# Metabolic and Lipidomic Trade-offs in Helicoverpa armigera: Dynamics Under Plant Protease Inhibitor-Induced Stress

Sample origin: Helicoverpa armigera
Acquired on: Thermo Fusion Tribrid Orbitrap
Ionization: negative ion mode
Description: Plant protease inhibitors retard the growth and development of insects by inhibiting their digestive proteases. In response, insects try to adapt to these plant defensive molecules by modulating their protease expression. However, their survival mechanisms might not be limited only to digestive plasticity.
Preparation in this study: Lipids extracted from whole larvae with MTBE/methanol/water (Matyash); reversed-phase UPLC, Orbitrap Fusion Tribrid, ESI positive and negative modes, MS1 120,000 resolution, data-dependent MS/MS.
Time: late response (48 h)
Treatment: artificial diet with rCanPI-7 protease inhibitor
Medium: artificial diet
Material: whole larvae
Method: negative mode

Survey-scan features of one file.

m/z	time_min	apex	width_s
606.814	0.05	1.6e4	9
258.916	0.07	9.6e4	15
618.764	0.07	8.6e4	7
686.752	0.07	4.0e4	9
316.801	0.07	2.8e4	7
239.903	0.07	2.0e4	9
257.914	0.07	1.1e4	11
608.809	0.10	8.5e4	11
229.874	0.10	1.9e4	9
670.780	0.10	1.7e4	11
443.831	0.11	4.5e4	10
456.861	0.11	3.6e4	28
316.875	0.11	3.2e4	22
285.909	0.11	1.8e4	9
542.822	0.13	2.0e4	14
411.881	0.13	1.9e4	16
476.829	0.13	1.1e4	12
592.836	0.16	2.4e4	31
392.896	0.16	2.3e4	22
388.874	0.17	2.2e4	18
400.857	0.20	1.6e4	27
532.866	0.24	1.6e4	25
390.892	0.33	1.4e4	19
656.812	0.33	1.3e4	24
802.816	0.34	1.5e4	19
310.931	0.36	4.5e4	22
368.890	0.37	1.5e4	16
786.843	0.37	1.3e4	17
526.876	0.37	1.2e4	18
646.857	0.38	1.9e4	19
604.872	0.38	1.8e4	16
385.939	0.38	1.3e4	17
589.901	0.38	1.1e4	20
512.878	0.40	1.5e4	18
537.901	0.40	1.1e4	19
724.800	0.40	1.0e4	5
498.916	0.41	1.8e4	19
469.913	0.41	1.3e4	18
672.859	0.41	1.2e4	19
582.881	0.43	5.3e4	19
656.885	0.43	4.7e4	19
536.884	0.43	2.1e4	19
430.928	0.43	1.7e4	20
442.894	0.44	4.4e4	19
578.869	0.44	3.2e4	19
254.926	0.44	2.2e4	20
294.953	0.44	1.7e4	24
322.904	0.44	1.5e4	22
350.843	0.44	1.3e4	20
792.860	0.44	1.2e4	18
328.861	0.44	1.1e4	21
367.906	0.45	2.1e4	25
504.865	0.45	1.7e4	19
436.877	0.45	1.5e4	19
401.925	0.45	1.2e4	19
418.831	0.45	1.2e4	21
510.881	0.46	4.2e4	17
306.919	0.46	3.9e4	19
374.907	0.46	3.5e4	21
322.914	0.46	2.7e4	19
390.901	0.46	2.3e4	19
718.856	0.46	2.2e4	17
566.903	0.46	1.5e4	16
640.840	0.46	1.4e4	16
378.918	0.48	8.9e4	20
650.868	0.48	3.2e4	19
468.897	0.48	2.6e4	19
724.873	0.48	2.5e4	16
458.889	0.48	2.1e4	17
572.852	0.48	1.7e4	16
308.916	0.48	1.4e4	18
376.903	0.48	1.4e4	17
333.938	0.48	1.3e4	16
458.879	0.48	1.2e4	21
568.840	0.48	1.1e4	14
782.832	0.48	1.1e4	15
588.898	0.49	9.5e4	19
514.893	0.49	7.5e4	19
446.906	0.49	7.3e4	19
362.941	0.49	3.4e4	23
242.944	0.49	3.1e4	21
238.932	0.49	2.1e4	19
444.891	0.49	1.6e4	17
400.909	0.49	1.5e4	16
714.845	0.49	1.3e4	15
580.866	0.49	1.2e4	14
337.078	0.54	9.9e4	6
310.747	0.54	2.8e4	5
539.140	0.56	5.8e4	6
277.057	0.56	5.7e4	6
1103.504	0.56	5.5e4	7
348.095	0.56	4.8e4	7
323.089	0.56	4.3e4	8
555.152	0.56	3.5e4	6
276.073	0.56	3.0e4	6
727.329	0.56	2.8e4	6
325.057	0.59	9.2e4	7
260.078	0.59	9.0e4	8
454.196	0.59	8.8e4	8
281.037	0.59	8.7e4	7
365.065	0.59	7.9e4	7
393.060	0.59	7.6e4	10
269.055	0.59	7.6e4	7
608.307	0.59	7.6e4	8
392.084	0.59	7.2e4	6
509.238	0.59	6.2e4	8
302.089	0.59	6.0e4	8
608.271	0.59	5.3e4	9
332.098	0.59	5.3e4	8
705.324	0.59	4.6e4	7
290.089	0.59	4.3e4	8
257.079	0.59	4.3e4	8
349.057	0.59	4.2e4	7
567.281	0.59	3.7e4	8
318.084	0.59	3.4e4	7
310.079	0.59	3.4e4	12
535.254	0.59	3.1e4	7
551.249	0.59	3.1e4	9
513.233	0.59	3.0e4	10
525.233	0.59	2.9e4	7
517.179	0.59	1.9e4	6
234.062	0.62	1.1e5	8
316.066	0.62	1.1e5	7
259.096	0.62	8.6e4	7
447.116	0.62	8.3e4	10
284.126	0.62	8.3e4	9
299.078	0.62	8.3e4	9
282.085	0.62	8.1e4	9
440.154	0.62	8.1e4	7
491.142	0.62	8.0e4	9
277.120	0.62	7.9e4	11
487.180	0.62	7.8e4	7
305.089	0.62	7.4e4	10
362.071	0.62	7.3e4	7
460.148	0.62	7.3e4	9
512.271	0.62	6.7e4	14
491.217	0.62	6.5e4	8
381.179	0.62	6.2e4	10
576.201	0.62	6.1e4	11
308.099	0.62	6.0e4	9
355.164	0.62	5.7e4	8
483.238	0.62	5.7e4	13
389.132	0.62	5.5e4	9
299.064	0.62	5.4e4	10
287.003	0.62	5.3e4	7
299.099	0.62	5.3e4	10
334.142	0.62	5.2e4	9
292.141	0.62	5.1e4	9
288.085	0.62	5.0e4	10
565.265	0.62	5.0e4	8
340.090	0.62	5.0e4	10
284.137	0.62	4.8e4	8
296.101	0.62	4.6e4	9
714.350	0.62	4.0e4	9
306.084	0.62	3.7e4	10
259.131	0.62	3.6e4	11
253.094	0.62	3.5e4	9
411.190	0.62	3.4e4	9
478.269	0.62	3.3e4	9
315.109	0.62	3.3e4	13
300.121	0.62	3.3e4	9
477.127	0.62	3.2e4	11
300.157	0.62	3.2e4	9
472.148	0.62	3.1e4	7
328.153	0.62	3.1e4	10
238.094	0.62	3.1e4	7
468.211	0.62	3.0e4	7
341.184	0.62	2.9e4	11
270.147	0.62	2.7e4	11
412.185	0.62	2.7e4	8
361.161	0.62	2.6e4	9
582.255	0.62	2.4e4	7
335.146	0.62	2.4e4	7
424.221	0.62	2.1e4	11
395.194	0.62	2.1e4	11
575.249	0.62	1.9e4	10
317.089	0.62	1.9e4	7
530.282	0.62	1.8e4	13
401.112	0.62	1.7e4	11
405.178	0.62	1.6e4	14
396.947	0.65	1.1e5	7
478.141	0.65	1.0e5	9
298.115	0.65	9.8e4	5
506.190	0.65	8.6e4	9
345.084	0.65	8.6e4	13
445.148	0.65	8.1e4	11
347.991	0.65	7.4e4	5
288.061	0.65	7.1e4	7
378.046	0.65	6.5e4	7
535.291	0.65	6.4e4	9
262.094	0.65	6.4e4	9
278.089	0.65	5.9e4	11
605.115	0.65	5.5e4	7
377.136	0.65	5.4e4	11
435.225	0.65	5.0e4	13
494.169	0.65	5.0e4	9
284.100	0.65	4.9e4	5
360.088	0.65	4.9e4	11
457.293	0.65	4.6e4	16
284.162	0.65	4.6e4	11
